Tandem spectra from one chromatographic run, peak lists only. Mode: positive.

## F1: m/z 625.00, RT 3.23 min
259.0830 100
214.0615 98
188.0822 82
380.2151 47
392.2151 45
393.2455 44
91.0545 43
105.0701 43
134.0963 38
120.0815 33
403.1578 30
164.1067 30
174.1481 30
163.0993 26
98.0970 25
86.0963 22
144.1015 22
170.0739 21
115.0544 20
222.1489 20
136.0763 20
279.0940 20
146.0968 20
162.0919 19
77.0388 19
215.0616 18
119.0857 18
190.1234 18
116.1072 18
202.0614 18
135.1038 17
145.0888 17
495.2412 17
150.0913 17
201.0470 17
228.0410 16

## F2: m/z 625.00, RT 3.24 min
259.0833 100
214.0613 93
188.0826 75
392.2149 58
393.2448 55
91.0540 47
105.0700 41
380.2150 40
134.0969 38
403.1578 35
120.0814 34
174.1480 30
98.0965 27
163.0998 25
144.1015 25
222.1489 25
146.0959 23
86.0968 23
136.0762 23
164.1057 23
115.0540 21
135.1038 21
279.0952 21
116.1079 20
190.1231 19
150.0915 19
425.1425 18
201.0467 18
77.0386 18
228.0399 17
248.1649 17
202.0603 17
130.0654 17
266.1803 17
119.0856 17
170.0723 17

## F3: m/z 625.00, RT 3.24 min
259.0832 100
214.0615 94
392.2143 87
393.2442 87
188.0826 76
91.0542 67
134.0968 55
105.0701 50
403.1580 47
174.1485 45
120.0809 45
380.2155 40
98.0970 40
136.0758 39
222.1487 38
144.1015 36
163.0992 35
190.1228 34
115.0545 34
146.0962 33
228.0412 32
86.0967 31
77.0389 29
164.1066 29
202.0617 29
425.1418 28
135.1031 28
495.2419 27
279.0947 26
112.0399 26
116.1070 26
145.0914 25
410.2259 25
273.0625 24
266.1798 24
201.0473 24

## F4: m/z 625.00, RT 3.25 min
393.2456 100
392.2154 88
91.0545 74
259.0842 62
134.0968 61
202.0620 53
174.1489 53
190.1230 52
228.0412 50
214.0617 49
105.0705 49
120.0812 49
163.1004 48
188.0815 46
136.0766 44
98.0969 43
425.1431 42
222.1490 40
86.0970 40
380.2160 40
144.1013 39
135.1047 37
273.0620 36
146.0960 35
77.0392 35
112.0399 35
115.0540 35
403.1585 35
150.0920 31
495.2415 30
248.1654 30
266.1807 30
164.1069 30
176.1067 29
116.1067 29
279.0959 28

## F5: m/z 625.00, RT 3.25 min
393.2458 100
228.0411 73
202.0617 72
91.0546 62
392.2151 62
273.0626 60
134.0974 48
120.0817 47
174.1483 46
190.1225 46
380.2162 44
425.1434 41
163.1003 38
222.1497 38
105.0704 38
146.0970 38
135.1049 35
86.0969 33
98.0973 33
115.0544 32
136.0760 31
259.0841 29
248.1658 27
495.2420 27
144.1029 26
112.0401 26
279.0943 26
77.0389 25
116.1071 25
266.1812 25
119.0853 24
150.0916 24
164.1057 24
128.0631 24
176.1064 22
160.1112 22

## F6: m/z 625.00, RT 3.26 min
393.2452 100
228.0409 85
202.0611 82
273.0623 66
392.2149 59
91.0544 51
380.2155 44
174.1489 44
134.0970 43
190.1234 41
163.0998 38
425.1420 37
120.0812 36
86.0969 35
135.1037 32
222.1495 29
105.0700 28
115.0540 27
248.1650 27
495.2410 27
136.0761 26
146.0963 26
98.0967 25
150.0920 24
279.0951 23
119.0859 23
77.0387 22
144.1020 22
176.1073 22
164.1066 21
116.1072 21
266.1804 21
192.1601 21
128.0639 20
377.1426 20
394.2465 20

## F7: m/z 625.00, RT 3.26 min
393.2454 100
228.0408 76
202.0612 68
273.0630 60
392.2154 55
91.0545 50
425.1425 44
380.2150 42
174.1480 42
134.0971 41
120.0812 38
163.0994 35
86.0966 34
190.1230 32
135.1045 31
248.1655 28
222.1481 28
105.0700 26
146.0968 26
136.0756 26
115.0540 25
495.2407 24
98.0967 23
150.0919 23
394.2471 22
266.1807 22
279.0933 21
192.1605 21
377.1435 21
116.1072 21
77.0389 21
119.0856 20
164.1060 20
201.0482 20
144.1015 19
148.1122 18

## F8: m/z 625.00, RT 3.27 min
393.2450 100
425.1418 48
392.2145 47
228.0406 46
202.0617 45
91.0546 45
273.0625 38
380.2154 37
86.0968 36
174.1479 36
134.0968 36
120.0814 34
163.0991 34
222.1489 32
135.1049 30
105.0703 27
115.0540 26
266.1810 26
495.2400 26
248.1650 24
150.0922 23
98.0968 23
146.0966 22
190.1232 22
136.0764 21
377.1431 21
279.0960 21
459.1847 21
119.0852 20
77.0388 20
192.1595 19
160.1114 18
116.1073 18
394.2468 17
158.0957 17
176.1061 17

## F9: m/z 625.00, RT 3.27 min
393.2466 100
425.1420 54
91.0544 43
222.1493 41
174.1485 36
134.0969 36
163.0999 33
392.2144 32
86.0965 31
380.2151 30
120.0815 30
135.1039 28
459.1845 28
115.0544 26
266.1814 25
105.0699 25
228.0410 24
495.2414 24
202.0614 24
377.1432 23
248.1651 23
136.0756 22
150.0921 21
98.0966 20
273.0623 20
394.2487 20
119.0867 19
351.1055 19
279.0930 19
116.1072 18
146.0961 18
77.0386 18
158.0981 17
192.1581 17
509.2212 17
190.1233 17

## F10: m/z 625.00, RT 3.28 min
393.2467 100
425.1419 49
222.1489 43
91.0545 33
134.0969 30
163.0998 27
174.1479 26
380.2154 23
120.0813 23
86.0967 22
377.1425 22
135.1039 21
266.1807 20
105.0701 20
115.0542 20
248.1645 20
459.1832 20
394.2478 20
495.2407 19
150.0916 19
351.1053 18
392.2141 18
175.1026 17
136.0760 16
98.0971 15
176.1067 15
146.0962 15
509.2210 15
119.0860 14
116.1075 14
166.0874 14
77.0388 14
363.1632 14
128.0634 14
108.0809 13
278.1748 13

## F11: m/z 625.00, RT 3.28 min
393.2474 100
425.1423 31
222.1489 30
91.0544 22
394.2485 19
134.0970 18
163.0989 17
174.1486 16
377.1422 16
135.1039 15
120.0811 14
150.0916 14
248.1647 14
495.2419 13
105.0705 13
115.0540 12
86.0970 12
278.1758 11
266.1800 11
136.0762 11
363.1636 10
351.1048 10
119.0860 10
108.0818 10
176.1066 10
77.0391 10
160.1122 9
146.0971 9
158.0961 9
380.2152 9
116.1075 9
459.1827 9
279.0936 9
366.2354 9
392.2155 9
166.0871 9

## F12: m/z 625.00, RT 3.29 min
393.2473 100
425.1419 21
394.2490 20
222.1490 17
163.0995 15
134.0968 14
91.0543 13
377.1421 11
135.1040 11
174.1482 11
248.1648 10
150.0917 10
120.0813 10
115.0544 9
495.2409 8
146.0963 8
363.1629 8
278.1760 7
136.0758 7
381.1634 7
105.0701 7
77.0387 7
166.0864 6
108.0812 6
160.1119 6
306.2061 6
86.0968 6
509.2212 6
176.1070 6
119.0851 6
98.0966 6
266.1800 6
116.1069 5
128.0633 5
162.0927 5
121.0898 5

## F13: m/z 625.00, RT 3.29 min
393.2471 100
394.2493 20
425.1421 17
163.0992 16
134.0967 15
135.1035 14
91.0543 11
222.1492 11
248.1656 11
377.1431 10
174.1480 10
150.0916 9
120.0811 8
495.2410 8
278.1748 8
146.0968 8
363.1622 8
107.0786 7
108.0810 7
115.0540 7
306.2062 7
381.1628 6
105.0701 6
86.0968 6
136.0767 6
77.0388 6
160.1121 6
166.0870 5
224.1289 5
121.0891 5
176.1063 5
98.0969 5
119.0855 5
116.1076 5
164.1052 5
210.1485 4

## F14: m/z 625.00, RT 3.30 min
393.2469 100
163.0993 21
394.2490 19
134.0965 19
135.1037 19
425.1423 19
248.1645 15
91.0543 14
222.1484 12
377.1427 12
174.1482 12
363.1623 12
108.0809 10
306.2061 10
120.0808 10
495.2410 10
146.0963 9
150.0915 9
278.1757 9
77.0390 9
381.1636 9
115.0542 8
107.0746 7
105.0701 7
86.0962 7
224.1282 7
121.0895 7
98.0968 6
164.1060 6
136.0756 6
166.0860 6
160.1115 6
509.2211 6
128.0650 6
116.1078 6
279.0931 6

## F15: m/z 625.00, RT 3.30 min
393.2471 100
163.0987 31
134.0967 31
425.1418 29
135.1041 27
222.1492 23
91.0543 23
363.1630 23
108.0813 22
248.1646 22
394.2484 20
306.2066 20
174.1481 19
120.0813 17
377.1424 17
495.2411 16
107.0749 16
381.1642 15
278.1758 15
77.0391 14
146.0972 14
86.0970 13
224.1288 13
150.0916 12
115.0539 12
105.0698 11
121.0903 11
164.1049 11
136.0762 11
119.0854 11
166.0862 10
162.0929 10
206.1176 10
98.0970 10
131.0820 9
509.2210 9

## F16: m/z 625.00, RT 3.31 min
393.2464 100
425.1428 57
222.1485 53
363.1631 52
134.0969 52
163.0994 52
91.0544 48
306.2067 47
135.1040 41
108.0804 41
174.1485 40
248.1644 36
120.0814 35
381.1635 33
107.0754 33
377.1428 32
495.2414 32
224.1285 30
77.0388 26
278.1755 25
146.0960 25
115.0539 24
394.2446 23
121.0888 21
145.0951 21
162.0925 21
105.0701 21
119.0856 20
136.0761 20
349.1829 19
509.2213 19
98.0969 19
166.0869 19
86.0966 19
279.0938 19
164.1057 19

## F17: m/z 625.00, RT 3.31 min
425.1424 100
363.1638 86
222.1491 85
306.2073 78
91.0545 72
108.0811 66
134.0972 64
393.2454 61
174.1480 60
120.0811 59
163.0998 58
107.0760 55
381.1634 53
349.1833 49
495.2412 48
224.1281 46
377.1429 46
135.1040 43
248.1647 43
278.1751 43
77.0391 38
121.0890 36
487.2156 33
115.0544 33
146.0965 32
206.1185 32
279.0963 31
105.0702 31
119.0856 31
209.1284 30
162.0918 30
98.0970 29
153.0654 28
86.0967 28
158.0971 28
166.0866 28

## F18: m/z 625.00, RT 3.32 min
425.1416 100
363.1626 68
222.1488 64
306.2066 61
349.1834 57
91.0543 52
108.0811 46
174.1477 45
120.0810 44
381.1631 41
134.0967 40
121.0887 38
224.1286 38
487.2151 37
377.1427 36
107.0749 33
495.2411 33
278.1743 31
248.1645 30
163.0988 30
77.0391 27
146.0962 25
105.0700 25
135.1033 25
115.0539 24
206.1177 23
119.0849 22
136.0763 22
166.0862 21
98.0967 21
209.1273 21
461.1632 21
153.0659 19
192.1596 19
509.2203 19
162.0912 19

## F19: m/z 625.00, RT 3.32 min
425.1418 100
349.1826 48
363.1628 45
222.1485 43
306.2060 42
487.2148 33
91.0543 31
108.0809 30
381.1632 29
121.0894 28
174.1484 28
120.0813 27
224.1285 26
134.0973 25
377.1423 21
495.2414 21
107.0748 20
278.1750 20
426.1458 19
457.1129 17
206.1177 16
248.1647 16
77.0389 16
135.1033 16
163.1006 15
461.1627 15
105.0696 15
115.0543 14
209.1277 14
146.0968 14
98.0966 13
136.0762 13
153.0652 13
135.0816 13
116.1072 13
119.0861 12

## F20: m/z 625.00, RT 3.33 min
425.1416 100
349.1832 51
363.1622 36
222.1491 36
121.0892 28
306.2060 27
108.0809 23
487.2145 22
381.1635 21
457.1123 20
91.0544 20
174.1483 19
120.0812 18
224.1289 18
426.1454 17
107.0755 16
495.2408 15
278.1740 14
377.1423 14
134.0965 14
206.1177 11
357.0189 11
461.1620 11
248.1647 11
115.0536 11
392.2147 11
77.0388 10
105.0701 10
153.0655 10
617.1488 9
163.1009 9
385.9714 9
350.1869 9
509.2225 9
98.0966 9
204.9809 9

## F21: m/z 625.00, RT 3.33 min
425.1418 100
349.1832 74
222.1489 46
363.1626 41
121.0889 38
108.0809 30
457.1125 26
381.1636 25
107.0755 22
306.2061 22
91.0544 21
174.1485 20
120.0812 19
487.2156 18
426.1458 18
278.1752 16
461.1637 16
392.2149 15
495.2404 14
377.1428 14
224.1282 14
134.0967 14
350.1858 13
357.0188 12
617.1494 12
204.9811 12
115.0539 11
77.0391 11
172.1125 11
385.9730 11
248.1643 11
577.1532 11
206.1176 10
105.0698 10
409.0930 10
379.0818 10

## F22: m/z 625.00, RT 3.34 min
349.1838 100
222.1494 61
425.1418 59
121.0889 52
363.1628 40
108.0809 34
107.0747 25
381.1638 24
120.0813 20
174.1486 18
457.1139 18
392.2155 17
350.1862 17
91.0546 16
278.1748 16
461.1633 15
306.2073 14
495.2423 14
377.1429 12
134.0963 12
172.1127 12
465.2680 11
209.1280 11
487.2152 11
77.0387 11
224.1295 10
223.1519 10
426.1454 10
248.1651 10
357.0195 10
153.0660 10
105.0698 9
115.0541 9
204.9814 9
385.9726 9
98.0968 9

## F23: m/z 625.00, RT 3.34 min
349.1834 100
121.0888 57
222.1490 55
363.1627 29
108.0809 29
381.1632 22
425.1423 22
107.0749 20
350.1866 17
120.0809 15
461.1638 14
174.1486 14
278.1745 14
91.0543 13
153.0655 11
392.2162 11
209.1285 11
495.2415 10
134.0969 10
77.0388 10
172.1119 10
465.2682 10
377.1433 9
122.0940 9
223.1513 8
162.0916 8
115.0542 7
457.1134 7
263.1385 7
105.0699 7
136.0762 7
367.1831 7
306.2068 7
114.0917 7
305.1554 6
128.0620 6

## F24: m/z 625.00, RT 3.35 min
349.1834 100
121.0888 62
222.1494 50
381.1635 23
363.1626 21
108.0809 17
350.1873 16
461.1624 14
120.0811 13
107.0757 13
209.1281 13
153.0659 11
278.1750 11
174.1483 11
91.0543 10
77.0388 9
122.0941 8
495.2429 8
377.1432 8
263.1389 8
172.1131 7
223.1518 7
134.0964 7
465.2678 7
162.0919 7
392.2142 6
136.0767 6
425.1428 6
152.1066 6
305.1550 6
115.0544 6
105.0706 6
98.0973 5
365.1586 5
367.1834 5
146.0964 5

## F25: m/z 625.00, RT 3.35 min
349.1833 100
121.0889 66
222.1491 44
381.1634 19
363.1633 17
350.1870 16
461.1630 13
120.0812 13
209.1285 12
153.0659 11
108.0811 10
174.1485 9
122.0938 9
278.1749 9
77.0387 8
91.0545 8
263.1402 7
495.2411 7
377.1433 7
107.0753 7
223.1521 7
465.2680 6
134.0970 6
162.0916 5
305.1555 5
365.1581 5
152.1069 5
323.1592 5
136.0764 5
107.0497 4
105.0699 4
115.0544 4
98.0970 4
162.0418 4
172.1116 4
392.2139 4

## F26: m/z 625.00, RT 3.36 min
349.1835 100
121.0889 74
222.1493 42
350.1871 15
363.1631 14
381.1632 14
120.0812 12
461.1629 10
122.0936 10
174.1484 9
209.1282 9
278.1749 9
153.0657 8
77.0393 8
91.0545 7
377.1429 7
495.2418 7
223.1520 6
263.1396 6
108.0810 5
465.2679 5
134.0969 5
136.0762 5
365.1586 5
107.0498 5
152.1076 4
162.0922 4
115.0544 4
162.0418 4
305.1551 4
105.0699 4
86.0967 4
279.0953 4
148.0774 4
107.0758 4
176.1068 3

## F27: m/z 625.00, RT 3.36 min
349.1835 100
121.0887 78
222.1492 40
350.1877 15
120.0812 13
363.1627 12
122.0935 10
278.1745 9
174.1485 9
77.0390 8
377.1438 8
381.1635 8
461.1631 7
91.0547 6
223.1517 6
495.2414 6
465.2685 5
209.1279 5
153.0648 5
136.0764 5
134.0962 5
365.1571 4
105.0697 4
192.1415 4
305.1567 4
115.0544 4
162.0906 4
263.1389 4
107.0497 4
279.0931 4
86.0964 3
108.0807 3
206.1169 3
98.0962 3
162.0415 3
243.0889 3

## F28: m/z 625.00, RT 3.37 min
349.1833 100
121.0888 79
222.1488 35
350.1871 15
363.1621 13
278.1750 12
120.0811 12
122.0938 10
174.1480 9
377.1439 8
77.0390 6
91.0541 6
223.1519 5
495.2409 5
136.0763 5
134.0966 4
365.1577 4
86.0968 4
461.1619 4
381.1634 4
305.1560 4
105.0701 4
465.2673 4
107.0496 3
206.1184 3
115.0539 3
133.0872 3
162.0912 3
243.0882 3
160.1117 3
98.0968 3
279.0934 3
410.2255 3
192.1384 3
116.1074 3
79.0544 3

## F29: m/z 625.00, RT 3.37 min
349.1834 100
121.0887 73
222.1490 31
350.1869 14
278.1751 13
363.1625 13
120.0809 12
122.0936 9
174.1483 9
377.1432 8
91.0542 6
77.0385 5
223.1516 5
495.2406 5
365.1580 5
243.0890 4
136.0763 4
134.0969 4
105.0703 4
115.0541 4
206.1175 4
305.1569 3
86.0966 3
128.0509 3
133.0871 3
162.0913 3
146.0969 3
410.2250 3
394.2297 3
135.0830 3
156.1388 3
160.1119 3
116.1076 3
107.0493 3
148.0754 3
98.0965 3

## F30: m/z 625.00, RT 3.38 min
349.1832 100
121.0888 67
222.1491 29
350.1871 15
363.1628 14
120.0809 11
278.1752 10
122.0942 9
377.1438 8
174.1477 8
91.0544 6
365.1572 5
136.0759 4
495.2407 4
128.0542 4
223.1523 4
243.0893 4
206.1178 4
105.0700 4
77.0386 4
86.0966 4
133.0874 4
192.1412 4
115.0548 4
134.0967 3
394.2318 3
305.1565 3
160.1121 3
279.0944 3
146.0961 3
279.1317 3
166.0868 3
98.0968 3
156.1389 3
162.0915 3
106.0667 3

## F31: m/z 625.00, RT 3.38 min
349.1831 100
121.0888 62
222.1489 26
350.1868 15
363.1622 12
120.0810 11
377.1427 8
122.0939 8
174.1486 7
278.1750 6
91.0545 6
136.0763 5
365.1581 5
223.1513 4
206.1176 4
495.2422 4
105.0702 4
133.0879 3
77.0389 3
243.0880 3
305.1566 3
160.1123 3
394.2301 3
115.0540 3
279.1333 3
86.0963 3
279.0940 3
166.0865 3
148.0756 3
146.0959 3
134.0968 3
266.1788 3
162.0914 3
135.0814 3
98.0971 3
349.3728 3

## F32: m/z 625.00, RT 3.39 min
349.1834 100
121.0888 72
222.1492 32
350.1868 15
377.1430 13
120.0809 13
363.1628 12
122.0938 10
91.0544 6
174.1477 5
223.1520 5
136.0760 5
128.0549 4
206.1176 4
365.1573 4
495.2429 4
319.1364 4
86.0963 4
77.0394 4
133.0878 4
278.1753 4
243.0879 3
192.1389 3
305.1564 3
105.0697 3
115.0540 3
394.2300 3
146.0968 3
203.1386 3
114.0919 3
160.1122 3
148.0759 3
106.0660 3
220.1331 3
134.0973 3
166.0861 3

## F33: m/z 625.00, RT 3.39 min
121.0888 100
349.1833 99
222.1494 47
377.1427 19
363.1626 15
120.0809 15
350.1869 14
122.0937 13
223.1522 7
192.1411 6
319.1358 6
91.0547 6
174.1479 5
136.0760 5
365.1582 5
206.1175 4
305.1567 4
220.1336 4
105.0694 4
115.0545 4
106.0660 3
146.0968 3
160.1115 3
162.0919 3
495.2401 3
148.0758 3
86.0966 3
133.0862 3
134.0967 3
394.2296 3
243.0893 3
77.0391 3
114.0921 3
116.1082 3
135.0819 3
203.1394 3

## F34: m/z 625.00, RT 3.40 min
121.0888 100
349.1832 82
222.1492 47
363.1625 17
377.1423 16
120.0812 13
122.0934 12
350.1870 12
192.1402 8
223.1522 8
319.1366 5
305.1570 5
91.0545 5
136.0763 5
174.1487 4
220.1335 4
365.1582 4
206.1179 4
106.0660 3
162.0912 3
105.0699 3
243.0886 3
160.1116 3
148.0755 3
134.0971 3
128.0518 3
146.0967 3
86.0970 3
364.1672 3
77.0394 2
495.2401 2
133.0869 2
378.1465 2
115.0543 2
394.2302 2
138.0916 2

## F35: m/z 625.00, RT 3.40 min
349.1833 100
121.0888 95
222.1492 46
363.1626 23
350.1870 15
377.1424 14
120.0810 13
122.0934 12
192.1402 9
223.1521 7
305.1572 7
220.1332 6
136.0758 5
91.0543 5
365.1583 5
319.1361 5
133.0882 4
162.0918 4
206.1180 4
174.1484 4
364.1668 4
148.0759 3
105.0698 3
349.3726 3
106.0659 3
137.0846 3
160.1115 3
128.0513 3
134.0964 3
77.0391 3
394.2309 2
115.0541 2
243.0869 2
138.0911 2
89.0598 2
351.1897 2

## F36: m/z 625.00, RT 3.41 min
349.1833 100
121.0887 49
222.1492 23
363.1625 17
350.1870 16
192.1399 7
120.0809 7
377.1429 6
122.0935 6
220.1335 5
305.1570 5
365.1580 4
349.3725 4
91.0545 4
223.1519 4
136.0757 4
128.0528 3
133.0867 3
206.1179 3
162.0911 3
364.1670 2
89.0596 2
105.0701 2
148.0752 2
174.1479 2
160.1119 2
351.1887 2
115.0542 2
134.0970 2
243.0891 2
319.1370 2

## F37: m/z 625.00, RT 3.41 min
349.1837 100
121.0887 23
350.1868 17
222.1492 12
363.1626 12
192.1402 6
220.1335 5
365.1574 5
120.0807 4
349.3726 4
133.0873 3
91.0542 3
305.1568 3
377.1433 3
128.0519 3
136.0757 3
122.0933 3
206.1177 3
89.0598 3
351.1887 2
105.0699 2
174.1477 2
162.0916 2

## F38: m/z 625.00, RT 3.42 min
349.1835 100
350.1868 16
121.0889 12
363.1626 7
192.1399 7
220.1335 6
222.1490 6
365.1573 4
349.3725 4
91.0546 3
120.0806 3
136.0761 3
128.0525 3
133.0866 3
105.0700 3
89.0598 3
351.1895 3
206.1177 3
174.1474 2
377.1449 2
160.1119 2
394.2302 2
148.0757 2
115.0543 2

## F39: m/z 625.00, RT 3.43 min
349.1834 100
220.1336 19
192.1404 18
350.1870 15
136.0759 9
91.0543 9
105.0699 8
121.0894 8
243.0887 8
394.2304 7
120.0815 7
377.1458 7
174.1484 6
115.0547 6
160.1112 5
162.0911 5
148.0763 5
137.0843 5
119.0854 5
222.1493 5
206.1541 5
142.0779 5
363.1632 4
146.0962 4
77.0391 4
238.1430 4
365.1568 4
86.0965 4
133.0994 4
158.0965 4
166.0864 4
128.0610 4
461.1637 4
206.1183 4
159.1031 4
202.1230 4

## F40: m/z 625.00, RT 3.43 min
349.1834 100
220.1332 44
192.1402 38
243.0884 25
377.1456 23
105.0699 20
91.0544 20
394.2307 20
136.0755 18
174.1478 16
350.1870 15
120.0814 15
238.1442 13
115.0543 13
121.0897 13
148.0756 13
160.1110 11
162.0914 11
133.0989 11
206.1538 11
142.0778 11
119.0857 11
202.1229 11
159.1045 10
137.0825 10
146.0967 9
461.1638 9
222.1489 9
166.0863 9
175.1117 8
128.0614 8
221.1351 8
121.0648 8
86.0969 8
141.0692 8
135.0809 8

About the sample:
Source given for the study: cover crops
Preparation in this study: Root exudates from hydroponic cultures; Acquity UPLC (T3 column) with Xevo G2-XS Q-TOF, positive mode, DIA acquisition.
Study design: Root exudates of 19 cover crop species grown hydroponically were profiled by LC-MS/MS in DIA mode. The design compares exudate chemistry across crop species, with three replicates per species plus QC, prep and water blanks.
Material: root exudate
Setting: hydroponic
Method: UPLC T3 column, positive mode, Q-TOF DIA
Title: CoverCrop RootExudates LCMS/MS DIA
MassIVE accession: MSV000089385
